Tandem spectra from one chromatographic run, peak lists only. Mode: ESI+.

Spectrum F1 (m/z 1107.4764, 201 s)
[
1107.4760 ... 11.0
816.8370 ... 2.3
602.2626 ... 5.5
601.3797 ... 2.5
601.2623 ... 100.0
541.2406 ... 1.5
530.2047 ... 1.7
529.2033 ... 51.5
441.1844 ... 1.1
]

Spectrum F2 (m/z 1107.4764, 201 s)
[
601.2609 ... 62.4
541.2390 ... 63.8
529.2041 ... 70.7
501.2060 ... 16.3
441.1873 ... 57.9
429.1507 ... 19.5
353.1355 ... 21.5
341.1349 ... 100.0
291.1210 ... 19.2
253.0822 ... 24.2
231.1007 ... 28.4
213.0901 ... 14.3
193.0826 ... 86.5
83.0486 ... 41.2
]

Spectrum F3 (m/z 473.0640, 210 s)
[
473.0629 ... 25.6
428.0608 ... 5.6
427.6621 ... 1.0
427.1618 ... 3.0
427.0589 ... 100.0
279.0187 ... 2.4
205.0023 ... 1.9
]

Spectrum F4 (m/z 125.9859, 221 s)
[
84.9998 ... 7.1
84.9587 ... 100.0
65.9416 ... 8.8
40.9687 ... 67.7
]

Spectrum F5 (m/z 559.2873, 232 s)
[
387.2229 ... 6.8
357.0682 ... 9.8
327.1567 ... 22.1
250.0873 ... 6.8
249.0875 ... 100.0
225.0571 ... 8.2
224.0666 ... 11.4
223.0666 ... 7.0
179.0818 ... 54.5
157.1004 ... 52.0
143.0835 ... 6.5
111.0407 ... 99.0
111.0057 ... 9.3
83.0092 ... 38.2
]

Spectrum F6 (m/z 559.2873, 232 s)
[
284.0496 ... 12.2
283.0500 ... 10.4
282.0499 ... 6.6
281.0494 ... 7.0
249.0872 ... 9.6
207.0338 ... 11.6
194.9747 ... 7.1
171.1153 ... 7.1
157.1006 ... 100.0
142.0775 ... 26.4
111.0413 ... 18.3
111.0052 ... 7.2
73.0449 ... 6.7
55.0162 ... 6.9
]

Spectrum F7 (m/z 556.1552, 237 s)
[
521.1162 ... 12.3
503.1053 ... 3.3
429.0864 ... 2.1
373.0800 ... 5.2
372.1057 ... 3.8
371.1012 ... 46.7
356.0707 ... 10.8
355.1385 ... 3.2
355.0697 ... 100.0
299.0607 ... 10.0
297.0810 ... 7.8
281.0508 ... 21.0
225.0415 ... 9.7
223.0620 ... 22.4
]

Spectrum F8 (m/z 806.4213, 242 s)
[
806.4205 ... 78.0
788.4120 ... 2.7
492.3325 ... 1.1
418.3122 ... 1.2
345.3017 ... 1.2
344.2979 ... 5.4
281.0502 ... 1.2
271.2809 ... 1.8
270.2791 ... 100.0
88.0750 ... 13.3
71.0849 ... 3.8
70.0649 ... 2.9
43.0532 ... 1.2
]

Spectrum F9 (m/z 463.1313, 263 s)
[
355.0699 ... 21.0
341.0165 ... 4.5
297.0826 ... 4.9
282.0511 ... 4.7
281.1317 ... 2.9
281.0509 ... 100.0
266.9985 ... 10.2
224.0642 ... 2.4
223.1362 ... 1.9
223.0634 ... 58.5
207.0316 ... 24.9
149.0441 ... 15.5
147.0646 ... 1.7
73.0462 ... 13.5
]

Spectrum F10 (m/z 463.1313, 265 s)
[
445.1195 ... 3.6
429.0885 ... 6.9
371.1012 ... 36.3
355.0699 ... 36.0
341.0187 ... 4.6
298.0838 ... 3.2
297.0824 ... 72.2
281.0511 ... 70.5
224.0640 ... 3.5
223.0635 ... 100.0
207.0320 ... 7.2
167.0549 ... 4.4
149.0442 ... 31.8
73.0464 ... 3.5
]

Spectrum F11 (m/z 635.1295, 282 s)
[
635.1269 ... 100.0
632.3239 ... 4.2
617.1046 ... 3.4
593.1998 ... 5.3
567.3104 ... 2.7
559.2436 ... 2.7
519.2257 ... 3.4
487.2070 ... 4.3
479.2534 ... 4.2
361.1948 ... 2.2
268.9937 ... 10.0
263.1232 ... 6.0
211.0557 ... 10.0
80.9501 ... 3.2
]

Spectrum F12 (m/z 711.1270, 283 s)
[
711.1259 ... 100.0
707.7709 ... 3.5
706.6492 ... 2.8
684.0022 ... 9.0
651.2589 ... 8.4
603.2213 ... 8.7
455.3242 ... 9.7
413.1785 ... 8.7
354.1055 ... 4.9
330.9592 ... 3.3
319.3263 ... 5.9
301.2076 ... 7.9
261.2155 ... 12.8
141.0676 ... 4.4
]

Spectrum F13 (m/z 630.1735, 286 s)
[
595.1346 ... 19.9
447.0994 ... 29.7
445.1201 ... 11.4
429.0865 ... 29.7
373.0799 ... 6.1
372.1042 ... 6.8
371.1008 ... 94.5
355.0699 ... 100.0
299.0609 ... 16.7
297.0815 ... 76.9
281.0504 ... 41.7
266.9991 ... 5.0
225.0419 ... 17.6
223.0631 ... 56.1
]

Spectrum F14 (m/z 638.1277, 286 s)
[
638.1282 ... 100.0
621.2545 ... 3.0
620.3822 ... 1.7
620.2584 ... 78.9
619.2560 ... 4.8
605.2883 ... 1.9
588.0504 ... 1.7
560.2390 ... 18.2
559.2322 ... 3.2
550.2449 ... 1.9
474.1956 ... 1.9
454.2990 ... 1.4
440.0727 ... 2.2
392.1748 ... 1.5
]

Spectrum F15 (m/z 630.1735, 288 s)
[
429.0882 ... 31.5
372.1040 ... 3.7
371.1005 ... 32.6
356.0701 ... 3.2
355.1631 ... 2.3
355.0683 ... 100.0
341.0155 ... 5.3
297.0803 ... 7.9
281.0506 ... 18.0
266.9962 ... 6.1
225.0416 ... 4.5
223.0627 ... 23.3
207.0296 ... 1.7
73.0468 ... 3.2
]

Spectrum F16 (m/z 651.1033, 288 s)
[
651.1021 ... 100.0
647.0349 ... 0.7
616.4230 ... 1.3
579.2543 ... 0.9
490.1402 ... 0.7
490.0547 ... 4.2
485.2375 ... 4.1
464.3050 ... 1.5
441.7359 ... 3.2
359.1854 ... 3.6
347.2514 ... 3.0
311.9276 ... 3.8
175.8514 ... 0.8
83.0485 ... 4.0
]

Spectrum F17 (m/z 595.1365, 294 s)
[
534.2587 ... 3.7
463.2336 ... 3.9
356.0718 ... 8.8
355.1488 ... 3.0
355.0706 ... 68.2
297.3280 ... 2.3
297.0824 ... 29.7
282.0497 ... 6.2
281.0522 ... 100.0
267.0012 ... 3.4
223.0644 ... 32.2
191.0015 ... 4.0
173.1316 ... 2.9
73.0466 ... 7.1
]

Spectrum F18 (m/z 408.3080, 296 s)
[
406.2922 ... 21.0
362.3009 ... 11.5
266.1713 ... 42.1
250.1773 ... 100.0
248.1628 ... 7.8
222.1817 ... 7.6
221.1742 ... 93.1
206.1504 ... 8.4
195.1216 ... 9.5
192.1344 ... 9.2
187.2240 ... 13.4
186.2212 ... 26.9
164.1065 ... 9.5
81.0182 ... 45.0
]

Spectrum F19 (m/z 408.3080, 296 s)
[
266.1709 ... 27.1
250.1766 ... 85.3
221.1754 ... 13.0
206.1516 ... 16.7
206.1152 ... 15.4
192.1351 ... 15.3
187.2231 ... 28.9
186.2215 ... 35.9
178.1198 ... 30.9
164.1046 ... 17.5
150.0878 ... 10.9
136.0718 ... 13.0
94.0256 ... 22.0
81.0179 ... 100.0
]

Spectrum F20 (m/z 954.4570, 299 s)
[
954.4574 ... 100.0
949.6873 ... 1.5
811.4432 ... 1.7
544.2554 ... 1.3
536.2852 ... 1.3
492.3262 ... 1.7
355.0679 ... 1.9
344.2963 ... 2.0
270.2782 ... 50.6
270.2325 ... 3.0
113.0588 ... 1.8
88.0751 ... 6.8
70.0636 ... 4.3
43.0528 ... 1.4
]

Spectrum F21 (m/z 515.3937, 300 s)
[
515.3907 ... 100.0
504.5352 ... 0.6
497.7769 ... 0.6
497.4078 ... 8.6
495.2458 ... 1.6
469.3770 ... 1.3
457.2880 ... 1.3
57.0710 ... 2.5
]

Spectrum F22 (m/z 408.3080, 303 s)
[
362.3027 ... 17.2
294.1685 ... 6.8
266.1732 ... 21.5
250.1776 ... 60.8
248.1621 ... 5.1
221.1752 ... 100.0
220.1678 ... 7.1
206.1510 ... 8.9
195.1236 ... 12.8
192.1362 ... 6.2
187.2256 ... 23.6
186.2209 ... 21.6
136.0730 ... 6.3
81.0187 ... 51.1
]

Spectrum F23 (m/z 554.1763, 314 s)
[
519.1404 ... 2.3
503.1057 ... 1.3
445.1205 ... 2.7
372.1016 ... 5.4
371.1020 ... 100.0
355.0703 ... 13.6
297.0823 ... 5.3
281.0514 ... 3.0
223.0638 ... 17.3
]

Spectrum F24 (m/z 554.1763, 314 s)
[
429.0881 ... 1.9
371.1016 ... 45.3
356.0712 ... 7.6
355.1626 ... 3.4
355.0708 ... 100.0
341.0179 ... 4.4
297.0827 ... 8.5
281.0518 ... 24.9
266.9992 ... 14.5
224.0642 ... 2.5
223.0644 ... 43.4
207.0326 ... 5.0
149.0459 ... 3.7
73.0470 ... 11.0
]

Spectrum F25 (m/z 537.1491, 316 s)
[
415.0389 ... 1.3
371.1012 ... 13.9
356.0714 ... 4.9
355.1636 ... 3.7
355.0704 ... 100.0
341.0182 ... 4.8
297.0830 ... 2.1
282.0520 ... 1.6
281.0513 ... 24.3
266.9993 ... 22.2
223.0641 ... 24.0
221.0845 ... 1.4
207.0326 ... 4.3
73.0468 ... 17.5
]

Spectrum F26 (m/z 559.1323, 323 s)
[
559.1277 ... 100.0
513.3723 ... 16.5
347.0811 ... 8.0
327.2159 ... 7.9
284.0492 ... 29.6
270.9927 ... 33.1
268.9948 ... 15.2
268.0003 ... 19.3
227.0431 ... 15.5
210.0276 ... 6.4
209.0269 ... 16.1
207.0337 ... 14.4
75.0436 ... 55.9
73.0473 ... 11.6
]

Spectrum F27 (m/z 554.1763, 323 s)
[
415.0372 ... 3.1
355.0690 ... 11.2
341.0187 ... 7.1
339.0374 ... 3.4
282.0512 ... 6.8
281.0519 ... 83.2
266.9994 ... 91.6
265.0208 ... 8.9
248.9889 ... 4.0
223.0643 ... 29.3
207.0323 ... 100.0
147.0669 ... 10.7
73.0895 ... 3.5
73.0470 ... 94.5
]

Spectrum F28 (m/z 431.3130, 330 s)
[
295.9411 ... 5.4
214.1097 ... 74.5
172.0880 ... 100.0
166.0573 ... 10.9
166.0225 ... 90.5
120.0892 ... 22.6
69.0687 ... 84.4
]

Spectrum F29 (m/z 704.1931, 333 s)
[
704.1917 ... 6.7
669.1537 ... 7.9
579.1104 ... 3.6
447.1003 ... 19.9
445.1207 ... 8.4
429.0890 ... 26.9
373.0802 ... 10.0
372.1018 ... 7.1
371.1013 ... 100.0
355.0713 ... 42.3
299.0614 ... 8.4
297.0822 ... 16.2
281.0516 ... 12.1
223.0647 ... 27.6
]

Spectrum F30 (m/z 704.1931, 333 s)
[
430.0876 ... 5.6
429.0886 ... 11.6
356.0704 ... 10.4
355.0708 ... 100.0
342.0157 ... 8.3
341.0180 ... 60.7
324.9865 ... 5.7
281.0519 ... 83.4
267.9993 ... 16.3
266.9991 ... 43.7
223.0643 ... 52.0
207.0317 ... 38.8
73.0471 ... 75.7
45.0149 ... 7.0
]

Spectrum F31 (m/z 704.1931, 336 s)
[
446.1231 ... 2.9
445.1200 ... 8.0
430.0875 ... 3.7
429.0886 ... 43.6
371.1012 ... 43.9
356.0710 ... 5.0
355.1619 ... 2.7
355.0702 ... 100.0
341.0161 ... 4.9
297.0813 ... 12.2
281.0507 ... 18.8
266.9995 ... 2.9
224.0663 ... 2.6
223.0636 ... 30.6
]

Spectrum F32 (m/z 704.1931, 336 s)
[
429.0898 ... 5.5
356.0703 ... 6.5
355.0697 ... 100.0
342.0164 ... 4.6
341.0174 ... 50.5
339.0362 ... 3.0
282.0509 ... 6.3
281.0509 ... 61.7
266.9993 ... 75.3
223.0628 ... 41.8
207.0323 ... 32.0
149.0441 ... 9.8
147.0654 ... 15.4
73.0467 ... 64.2
]

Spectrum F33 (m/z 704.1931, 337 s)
[
503.1042 ... 4.9
445.1201 ... 5.4
429.0891 ... 43.0
415.0362 ... 4.8
373.0780 ... 4.2
371.1014 ... 47.8
356.0714 ... 8.1
355.0701 ... 100.0
341.0186 ... 5.4
297.0829 ... 12.6
281.0519 ... 16.5
266.9981 ... 5.0
225.0432 ... 5.1
223.0637 ... 37.5
]

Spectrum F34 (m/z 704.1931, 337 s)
[
429.0859 ... 7.3
356.0703 ... 5.4
355.1688 ... 3.2
355.1424 ... 3.2
355.0701 ... 100.0
341.0188 ... 60.9
339.0362 ... 3.4
326.9660 ... 7.9
281.0517 ... 53.0
266.9992 ... 72.1
223.0637 ... 52.3
207.0329 ... 35.5
147.0650 ... 10.6
73.0468 ... 70.9
]

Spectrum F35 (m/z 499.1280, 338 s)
[
315.1482 ... 47.6
286.0509 ... 20.0
260.8289 ... 10.3
256.8979 ... 37.1
209.0271 ... 25.6
187.8738 ... 21.9
162.0563 ... 100.0
147.8103 ... 18.3
134.8445 ... 11.9
97.1015 ... 43.2
85.0625 ... 10.0
83.0487 ... 20.2
73.0465 ... 22.8
59.0306 ... 74.0
]

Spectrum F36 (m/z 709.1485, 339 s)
[
709.1462 ... 100.0
704.8600 ... 2.9
694.6212 ... 2.2
644.9772 ... 2.1
542.3884 ... 2.3
535.1102 ... 1.1
434.0743 ... 3.0
433.0818 ... 1.5
395.3041 ... 0.6
368.7509 ... 5.8
267.0043 ... 10.3
186.2213 ... 9.2
]

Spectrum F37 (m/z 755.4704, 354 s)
[
755.4705 ... 99.7
683.4783 ... 3.1
408.2432 ... 7.2
407.3448 ... 2.8
407.2401 ... 100.0
349.2373 ... 23.9
275.2042 ... 4.5
233.1915 ... 4.6
232.0889 ... 2.9
209.1062 ... 2.8
121.0992 ... 4.4
117.0689 ... 4.3
93.0692 ... 7.9
81.0703 ... 3.8
]

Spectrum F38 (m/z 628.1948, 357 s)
[
445.1194 ... 11.7
429.0887 ... 22.4
372.1024 ... 4.8
371.1012 ... 71.2
356.0708 ... 5.6
355.0701 ... 100.0
341.0177 ... 11.9
297.0820 ... 10.8
281.0507 ... 12.1
266.9988 ... 6.0
223.0636 ... 31.7
207.0318 ... 3.0
149.0442 ... 3.6
73.0466 ... 6.7
]

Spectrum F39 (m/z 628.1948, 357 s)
[
356.0698 ... 2.5
355.0699 ... 28.1
341.0176 ... 23.2
324.9863 ... 3.3
281.0513 ... 44.9
267.9986 ... 4.6
267.0808 ... 2.4
266.9989 ... 75.7
223.0631 ... 25.3
207.0322 ... 31.9
149.0449 ... 5.5
147.0653 ... 8.5
73.0468 ... 100.0
45.0149 ... 2.5
]

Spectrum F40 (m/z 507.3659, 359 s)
[
507.3712 ... 100.0
449.4132 ... 4.4
449.3534 ... 39.3
85.1147 ... 14.1
]

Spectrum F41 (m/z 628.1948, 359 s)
[
445.1202 ... 11.8
429.0892 ... 22.2
372.1026 ... 3.2
371.1014 ... 74.6
356.0717 ... 6.3
355.0702 ... 100.0
341.0183 ... 12.0
297.0824 ... 11.1
281.0511 ... 13.3
266.9992 ... 7.6
223.0640 ... 29.2
207.0328 ... 2.4
149.0446 ... 2.4
73.0464 ... 6.4
]

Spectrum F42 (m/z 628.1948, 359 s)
[
355.0706 ... 26.8
341.0184 ... 19.6
324.9868 ... 3.3
282.0507 ... 2.4
281.0515 ... 45.3
267.9995 ... 3.4
266.9992 ... 81.9
265.0201 ... 3.2
224.0649 ... 2.3
223.0639 ... 24.6
207.0325 ... 37.0
149.0447 ... 4.2
147.0652 ... 11.8
73.0465 ... 100.0
]

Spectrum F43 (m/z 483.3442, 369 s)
[
483.3450 ... 100.0
271.0956 ... 29.1
187.0926 ... 5.3
187.0359 ... 60.0
186.8080 ... 4.5
169.1216 ... 4.6
163.1048 ... 1.7
163.0717 ... 25.3
155.0210 ... 15.4
136.0907 ... 3.3
136.0453 ... 60.0
130.0794 ... 2.6
81.1177 ... 23.8
45.0323 ... 84.2
]

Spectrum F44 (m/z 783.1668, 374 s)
[
783.1674 ... 100.0
432.0802 ... 0.6
431.0844 ... 0.5
175.1325 ... 0.9
147.0839 ... 0.6
102.0920 ... 0.9
87.0431 ... 0.5
46.0637 ... 0.6
]

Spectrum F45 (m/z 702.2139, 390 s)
[
445.1194 ... 32.6
430.0870 ... 3.2
429.0886 ... 66.4
371.1016 ... 100.0
356.0697 ... 6.5
355.0699 ... 75.5
341.0178 ... 29.6
297.0825 ... 29.3
281.0519 ... 30.1
266.9991 ... 6.6
223.0632 ... 35.6
221.0849 ... 8.2
149.0441 ... 7.7
73.0472 ... 9.2
]

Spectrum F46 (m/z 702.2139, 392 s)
[
445.1196 ... 47.6
430.0897 ... 6.5
429.0893 ... 65.4
372.1028 ... 7.8
371.1010 ... 100.0
356.0705 ... 5.1
355.0697 ... 72.4
341.0173 ... 23.9
297.0824 ... 23.6
281.0518 ... 28.6
266.9981 ... 5.4
223.0641 ... 31.8
149.0441 ... 6.3
73.0466 ... 6.1
]

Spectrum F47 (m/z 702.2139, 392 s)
[
355.0698 ... 83.4
341.0177 ... 87.4
339.0382 ... 6.5
326.9677 ... 5.7
282.0494 ... 5.3
281.0506 ... 66.4
268.0011 ... 8.4
266.9995 ... 86.8
223.0628 ... 36.3
221.0838 ... 7.6
207.0320 ... 37.5
149.0435 ... 10.8
147.0656 ... 21.4
73.0464 ... 100.0
]

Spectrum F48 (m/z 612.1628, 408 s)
[
612.1630 ... 61.7
595.1357 ... 29.9
373.0762 ... 11.1
371.0992 ... 26.6
359.7289 ... 5.0
355.7661 ... 4.8
355.0696 ... 32.8
299.0591 ... 17.7
298.0815 ... 15.1
297.0817 ... 100.0
282.0545 ... 10.9
281.0515 ... 31.9
223.0605 ... 14.9
102.0909 ... 22.7
]

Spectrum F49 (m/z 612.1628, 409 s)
[
475.0055 ... 4.3
371.1001 ... 20.7
356.0727 ... 9.7
355.1503 ... 3.6
355.0706 ... 100.0
298.0851 ... 8.5
297.0830 ... 28.1
282.2403 ... 3.2
281.0512 ... 38.2
266.9977 ... 3.3
224.0632 ... 8.0
223.0631 ... 37.1
207.0327 ... 5.5
73.0464 ... 16.0
]

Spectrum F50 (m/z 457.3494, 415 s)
[
457.3520 ... 100.0
190.9215 ... 3.4
]

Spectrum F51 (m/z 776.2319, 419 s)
[
776.2332 ... 100.0
741.1949 ... 27.6
519.1389 ... 7.5
503.1106 ... 11.3
446.1245 ... 7.2
445.1186 ... 50.1
429.0906 ... 20.8
389.1110 ... 10.8
371.1025 ... 49.3
355.0700 ... 14.1
297.0817 ... 18.3
281.0509 ... 9.8
167.0536 ... 5.4
103.0940 ... 8.5
]

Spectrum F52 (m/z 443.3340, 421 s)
[
443.3297 ... 100.0
298.9742 ... 15.3
89.0586 ... 21.0
71.0857 ... 72.4
]

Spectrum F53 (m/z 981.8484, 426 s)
[
981.8503 ... 24.9
500.4256 ... 1.5
499.8553 ... 1.1
499.5399 ... 3.6
499.4268 ... 100.0
499.3821 ... 1.0
483.5357 ... 1.6
483.4307 ... 36.3
481.4095 ... 1.5
]

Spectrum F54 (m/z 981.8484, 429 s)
[
981.8569 ... 35.3
501.2049 ... 2.2
500.4625 ... 5.3
500.4266 ... 5.9
500.1569 ... 3.4
499.9272 ... 2.0
499.7126 ... 4.9
499.5355 ... 1.8
499.4255 ... 100.0
499.3492 ... 1.7
485.2494 ... 1.8
484.1538 ... 1.8
483.4297 ... 41.5
160.0752 ... 8.1
]

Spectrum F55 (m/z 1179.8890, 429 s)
[
1179.8905 ... 28.2
1172.7341 ... 1.4
681.4713 ... 6.2
616.4848 ... 2.8
616.1943 ... 1.6
615.6058 ... 1.8
615.4866 ... 100.0
614.2853 ... 2.0
613.1140 ... 2.2
499.4270 ... 15.9
498.4165 ... 1.4
291.9124 ... 1.7
119.1090 ... 2.0
119.0857 ... 12.9
]

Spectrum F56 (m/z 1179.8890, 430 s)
[
826.2535 ... 7.0
681.4642 ... 13.2
615.4868 ... 100.0
500.8022 ... 4.1
500.4315 ... 15.9
500.1673 ... 4.4
499.9922 ... 4.8
499.4245 ... 96.4
481.4066 ... 6.5
423.4012 ... 11.9
177.1005 ... 5.7
159.0916 ... 12.2
123.1088 ... 3.9
119.0846 ... 47.6
]

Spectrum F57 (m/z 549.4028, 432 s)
[
549.4022 ... 100.0
155.0678 ... 14.9
]

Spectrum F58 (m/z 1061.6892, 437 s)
[
1061.6923 ... 100.0
1044.6798 ... 2.1
1015.6436 ... 11.7
1015.6119 ... 11.9
975.6077 ... 5.6
961.6705 ... 3.7
894.5756 ... 4.8
866.1357 ... 2.1
811.4969 ... 4.2
752.2755 ... 3.4
580.0958 ... 6.4
565.0746 ... 3.9
368.2180 ... 3.3
297.0814 ... 2.2
]

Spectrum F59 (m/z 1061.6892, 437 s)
[
1061.6886 ... 60.7
1015.6542 ... 100.0
991.6415 ... 37.8
987.6464 ... 21.7
976.6092 ... 30.9
975.6241 ... 61.7
973.6404 ... 41.0
934.6126 ... 48.7
823.4943 ... 39.0
779.5007 ... 52.9
593.3136 ... 35.3
553.3878 ... 17.5
405.2559 ... 42.7
315.1481 ... 29.3
]

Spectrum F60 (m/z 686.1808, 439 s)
[
686.1812 ... 100.0
682.7539 ... 2.0
512.4293 ... 2.0
445.1173 ... 6.8
429.0851 ... 7.9
374.9084 ... 2.2
371.1551 ... 2.2
371.1012 ... 22.3
355.0701 ... 4.3
341.0139 ... 3.6
297.0797 ... 14.2
281.0501 ... 7.9
223.0625 ... 13.4
150.9817 ... 2.7
]

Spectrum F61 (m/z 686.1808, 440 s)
[
445.1221 ... 5.5
429.0895 ... 21.2
371.1006 ... 77.4
355.0702 ... 100.0
297.0836 ... 32.0
282.0493 ... 6.1
281.8517 ... 4.8
281.0502 ... 11.7
266.9995 ... 11.2
265.0192 ... 9.0
223.0644 ... 11.0
221.0857 ... 11.4
207.0304 ... 9.5
147.0672 ... 5.5
]

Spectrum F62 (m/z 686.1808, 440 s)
[
433.3250 ... 15.4
356.2590 ... 7.8
355.0680 ... 34.5
341.0184 ... 41.7
339.0358 ... 10.4
281.0504 ... 100.0
266.9997 ... 43.7
223.0639 ... 42.0
207.0322 ... 61.0
147.0665 ... 24.6
84.0418 ... 13.5
73.0693 ... 11.0
73.0461 ... 82.3
57.0701 ... 20.9
]

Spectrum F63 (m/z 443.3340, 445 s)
[
443.3399 ... 100.0
368.9239 ... 16.5
177.8462 ... 7.8
156.0076 ... 10.0
155.9858 ... 35.6
]

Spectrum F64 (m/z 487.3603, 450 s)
[
487.6936 ... 15.3
487.5007 ... 10.5
487.4548 ... 3.7
487.3609 ... 100.0
486.7269 ... 1.0
]

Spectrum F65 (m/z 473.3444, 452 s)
[
473.7628 ... 18.9
473.5403 ... 6.6
473.4737 ... 5.0
473.4094 ... 12.5
473.3438 ... 100.0
]

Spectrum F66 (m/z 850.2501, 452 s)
[
850.2493 ... 100.0
844.8913 ... 5.3
816.0800 ... 6.6
815.2149 ... 24.5
667.1783 ... 5.4
577.1361 ... 5.1
445.1184 ... 28.4
429.0891 ... 8.3
389.1156 ... 9.2
372.1003 ... 9.8
371.1013 ... 20.1
355.0684 ... 14.5
221.0834 ... 4.8
186.2210 ... 9.3
]

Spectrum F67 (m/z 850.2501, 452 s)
[
637.4747 ... 5.2
489.0564 ... 8.6
371.1038 ... 9.0
356.0667 ... 27.5
355.0694 ... 100.0
341.0183 ... 40.3
281.0506 ... 57.5
268.0002 ... 13.8
266.9982 ... 72.7
223.0635 ... 40.5
221.0807 ... 19.1
186.2190 ... 15.4
147.8943 ... 6.4
73.0469 ... 56.2
]

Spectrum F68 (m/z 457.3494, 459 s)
[
457.3522 ... 100.0
454.8059 ... 5.5
]

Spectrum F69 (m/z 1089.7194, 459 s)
[
1089.7205 ... 100.0
1071.7228 ... 38.6
1043.6897 ... 52.7
1031.6853 ... 33.8
1003.6472 ... 64.3
1002.6876 ... 22.9
1001.6539 ... 35.2
979.6429 ... 22.8
963.6139 ... 48.4
961.6385 ... 24.1
921.6059 ... 15.2
840.5249 ... 19.2
633.1857 ... 16.8
541.3495 ... 21.8
]

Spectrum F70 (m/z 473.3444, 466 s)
[
473.3398 ... 100.0
307.0603 ... 5.9
285.7983 ... 3.9
285.7461 ... 24.9
]

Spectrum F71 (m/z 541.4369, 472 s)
[
541.4386 ... 100.0
513.4376 ... 8.2
441.7983 ... 3.1
368.3874 ... 12.8
351.3584 ... 3.4
333.3464 ... 6.1
263.2731 ... 3.3
174.0534 ... 14.0
165.1593 ... 3.8
162.0556 ... 4.6
158.0591 ... 3.2
156.0447 ... 4.6
125.1335 ... 3.8
97.1016 ... 3.0
]

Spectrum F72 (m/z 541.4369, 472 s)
[
541.4380 ... 12.6
420.3847 ... 8.1
380.3882 ... 5.2
368.9965 ... 4.0
368.3902 ... 100.0
241.2487 ... 3.8
192.0837 ... 4.4
191.1797 ... 9.7
191.0824 ... 18.8
174.0547 ... 97.1
162.0532 ... 11.1
146.0613 ... 9.4
133.0851 ... 7.8
71.0847 ... 5.5
]

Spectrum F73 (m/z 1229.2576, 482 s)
[
1229.2537 ... 100.0
1158.1859 ... 0.8
724.0701 ... 0.9
579.2609 ... 1.2
432.0851 ... 1.5
373.0993 ... 3.1
355.1025 ... 1.8
355.0672 ... 10.2
341.2148 ... 0.8
268.0598 ... 1.0
267.9982 ... 10.2
]

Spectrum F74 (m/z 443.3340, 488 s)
[
443.3336 ... 100.0
302.2085 ... 3.7
]

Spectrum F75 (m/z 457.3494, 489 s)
[
457.7507 ... 1.1
457.7062 ... 4.1
457.4339 ... 3.4
457.3503 ... 100.0
]

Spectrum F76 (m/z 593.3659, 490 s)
[
473.3639 ... 13.8
473.3244 ... 100.0
468.1605 ... 23.5
381.1153 ... 93.9
331.8912 ... 29.6
308.3497 ... 6.9
233.8280 ... 89.2
]

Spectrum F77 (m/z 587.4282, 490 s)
[
587.4285 ... 100.0
467.3750 ... 13.4
344.2788 ... 3.2
344.2315 ... 26.5
243.1602 ... 40.0
]

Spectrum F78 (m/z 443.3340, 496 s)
[
443.3345 ... 100.0
217.1075 ... 12.3
]

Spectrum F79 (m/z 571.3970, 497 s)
[
539.1279 ... 1.9
447.0853 ... 14.2
337.4006 ... 18.2
337.3134 ... 1.9
337.2704 ... 22.8
237.0120 ... 12.8
177.1787 ... 6.8
177.1519 ... 7.0
177.1128 ... 100.0
121.0634 ... 14.9
84.9934 ... 9.2
45.0327 ... 70.9
]

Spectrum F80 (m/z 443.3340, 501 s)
[
443.4913 ... 1.6
443.4452 ... 2.2
443.3322 ... 100.0
443.0002 ... 18.1
]

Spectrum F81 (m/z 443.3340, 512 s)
[
443.6888 ... 7.4
443.4717 ... 3.7
443.4369 ... 3.2
443.3351 ... 100.0
]

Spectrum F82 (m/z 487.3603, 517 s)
[
487.3644 ... 100.0
352.7437 ... 2.8
277.0625 ... 2.3
276.1393 ... 0.6
276.1097 ... 2.0
186.2178 ... 15.1
]

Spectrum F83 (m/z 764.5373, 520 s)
[
764.5388 ... 42.7
102.0911 ... 100.0
101.0706 ... 5.9
60.0820 ... 1.6
60.0442 ... 41.9
]

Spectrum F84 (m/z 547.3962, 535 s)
[
502.3660 ... 5.5
361.2633 ... 4.6
343.4155 ... 17.1
322.0110 ... 5.0
257.7560 ... 7.3
186.2199 ... 100.0
60.0422 ... 11.6
]

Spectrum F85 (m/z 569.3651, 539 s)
[
505.8512 ... 8.0
504.7022 ... 18.7
397.0375 ... 33.9
396.4178 ... 97.1
351.2493 ... 74.7
323.2341 ... 5.0
323.1867 ... 44.0
291.1902 ... 12.6
291.1537 ... 100.0
171.1200 ... 34.3
152.0452 ... 42.4
130.0646 ... 50.1
88.0733 ... 58.6
57.0685 ... 69.8
]

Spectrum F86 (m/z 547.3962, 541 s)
[
492.9684 ... 100.0
303.1595 ... 26.7
]

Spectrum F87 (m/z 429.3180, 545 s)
[
429.3197 ... 100.0
367.8961 ... 4.2
]

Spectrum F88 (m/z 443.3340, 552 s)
[
443.3322 ... 100.0
202.9950 ... 7.0
]

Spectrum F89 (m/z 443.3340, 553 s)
[
443.3339 ... 100.0
439.1658 ... 14.3
]

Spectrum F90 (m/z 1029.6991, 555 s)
[
1029.7056 ... 100.0
1023.1129 ... 1.2
779.5126 ... 2.8
752.2565 ... 1.3
751.4774 ... 10.8
621.7068 ... 3.3
559.5165 ... 3.8
477.7891 ... 1.4
225.1086 ... 6.3
161.1357 ... 6.2
123.1133 ... 3.9
85.0253 ... 1.3
81.0331 ... 8.3
60.0420 ... 6.7
]

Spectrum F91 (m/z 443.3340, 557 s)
[
443.3333 ... 100.0
319.0798 ... 4.3
]

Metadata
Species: Thapsia garganica
Preparation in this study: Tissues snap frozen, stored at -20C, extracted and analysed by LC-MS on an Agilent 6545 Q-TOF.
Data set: Thapsia Chemical Defense
Keywords: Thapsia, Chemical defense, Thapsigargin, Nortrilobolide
